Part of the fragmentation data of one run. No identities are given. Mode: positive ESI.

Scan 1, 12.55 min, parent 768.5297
Peak m/z | norm. int.
----- | -----
283.262 | 5
284.272 | 1
311.295 | 3
312.296 | 1
766.000 | 1
766.514 | 11
767.014 | 7
768.529 | 100

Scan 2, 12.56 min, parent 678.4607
Peak m/z | norm. int.
----- | -----
311.300 | 3
675.464 | 4
678.460 | 100

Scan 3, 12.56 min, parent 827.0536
Peak m/z | norm. int.
----- | -----
297.273 | 3
825.546 | 3
827.054 | 100

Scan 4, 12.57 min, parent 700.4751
Peak m/z | norm. int.
----- | -----
283.264 | 2
311.297 | 2
700.475 | 100

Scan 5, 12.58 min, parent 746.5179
Peak m/z | norm. int.
----- | -----
283.264 | 3
284.268 | 1
311.296 | 4
312.299 | 1
744.503 | 7
745.006 | 6
746.516 | 100

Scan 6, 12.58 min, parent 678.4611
Peak m/z | norm. int.
----- | -----
678.462 | 100

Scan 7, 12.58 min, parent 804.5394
Peak m/z | norm. int.
----- | -----
311.292 | 4
804.543 | 100

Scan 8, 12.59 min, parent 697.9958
Peak m/z | norm. int.
----- | -----
283.264 | 70
284.265 | 34
311.298 | 100
312.300 | 34
695.482 | 65
695.979 | 41

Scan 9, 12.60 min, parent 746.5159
Peak m/z | norm. int.
----- | -----
283.262 | 4
284.267 | 1
311.296 | 5
312.300 | 1
744.502 | 8
745.004 | 6
746.517 | 100

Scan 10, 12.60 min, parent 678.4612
Peak m/z | norm. int.
----- | -----
283.265 | 1
311.296 | 2
676.471 | 1
678.462 | 100

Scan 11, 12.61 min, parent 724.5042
Peak m/z | norm. int.
----- | -----
283.262 | 4
284.267 | 1
311.292 | 4
722.432 | 1
722.488 | 10
722.994 | 8
724.504 | 100

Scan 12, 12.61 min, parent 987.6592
Peak m/z | norm. int.
----- | -----
311.296 | 8
312.293 | 3
900.097 | 3
985.647 | 2
986.139 | 3
987.651 | 100

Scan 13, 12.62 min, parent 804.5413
Peak m/z | norm. int.
----- | -----
297.278 | 5
311.296 | 5
804.540 | 100

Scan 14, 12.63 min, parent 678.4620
Peak m/z | norm. int.
----- | -----
283.263 | 3
284.267 | 1
311.294 | 2
678.461 | 100

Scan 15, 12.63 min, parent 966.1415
Peak m/z | norm. int.
----- | -----
311.294 | 3
312.301 | 3
963.632 | 3
964.615 | 3
966.142 | 100

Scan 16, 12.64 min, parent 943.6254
Peak m/z | norm. int.
----- | -----
311.294 | 6
312.295 | 2
939.708 | 3
940.721 | 2
941.601 | 2
941.722 | 1
943.626 | 100

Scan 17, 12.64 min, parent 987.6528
Peak m/z | norm. int.
----- | -----
311.292 | 9
900.099 | 2
987.653 | 100

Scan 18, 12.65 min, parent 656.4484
Peak m/z | norm. int.
----- | -----
311.290 | 1
312.296 | 1
656.448 | 100

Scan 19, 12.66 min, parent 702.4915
Peak m/z | norm. int.
----- | -----
283.265 | 2
284.268 | 1
311.294 | 2
700.478 | 6
700.979 | 4
702.491 | 100

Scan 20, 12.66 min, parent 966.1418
Peak m/z | norm. int.
----- | -----
311.292 | 4
964.165 | 1
964.630 | 2
966.142 | 100

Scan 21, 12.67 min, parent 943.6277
Peak m/z | norm. int.
----- | -----
311.294 | 5
939.721 | 2
940.708 | 3
941.611 | 2
941.724 | 1
942.125 | 1
943.627 | 100

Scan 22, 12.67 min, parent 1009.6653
Peak m/z | norm. int.
----- | -----
311.295 | 11
312.299 | 2
921.613 | 3
922.134 | 2
922.619 | 2
944.142 | 2
1007.646 | 3
1009.666 | 100

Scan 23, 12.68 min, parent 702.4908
Peak m/z | norm. int.
----- | -----
283.263 | 2
311.296 | 2
312.298 | 1
700.476 | 3
700.978 | 3
702.491 | 100

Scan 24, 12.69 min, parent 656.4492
Peak m/z | norm. int.
----- | -----
283.263 | 1
311.297 | 2
656.449 | 100

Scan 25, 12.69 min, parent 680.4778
Peak m/z | norm. int.
----- | -----
283.268 | 2
311.295 | 2
678.464 | 18
678.966 | 15
680.479 | 100

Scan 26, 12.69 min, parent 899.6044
Peak m/z | norm. int.
----- | -----
311.296 | 7
895.685 | 8
896.689 | 8
897.125 | 1
897.689 | 4
898.091 | 2
899.600 | 100

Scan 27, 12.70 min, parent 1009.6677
Peak m/z | norm. int.
----- | -----
133.087 | 1
311.296 | 6
312.302 | 2
921.624 | 1
922.116 | 3
922.620 | 2
943.644 | 1
1007.659 | 2
1009.666 | 100

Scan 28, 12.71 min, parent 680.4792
Peak m/z | norm. int.
----- | -----
283.266 | 1
284.267 | 1
311.299 | 1
312.310 | 1
678.458 | 4
678.961 | 3
680.478 | 100

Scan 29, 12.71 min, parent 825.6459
Peak m/z | norm. int.
----- | -----
283.264 | 1
284.271 | 1
823.566 | 1
823.629 | 2
825.645 | 100

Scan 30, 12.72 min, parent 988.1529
Peak m/z | norm. int.
----- | -----
311.295 | 5
312.295 | 1
900.109 | 1
900.607 | 1
985.657 | 1
986.130 | 1
986.593 | 1
986.651 | 1
988.155 | 100

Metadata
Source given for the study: food metagenome
Instrument: maXis
Extract: ethanol-water
Method: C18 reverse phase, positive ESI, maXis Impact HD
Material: food
Title: GFOP - Food - Plate1-26;28
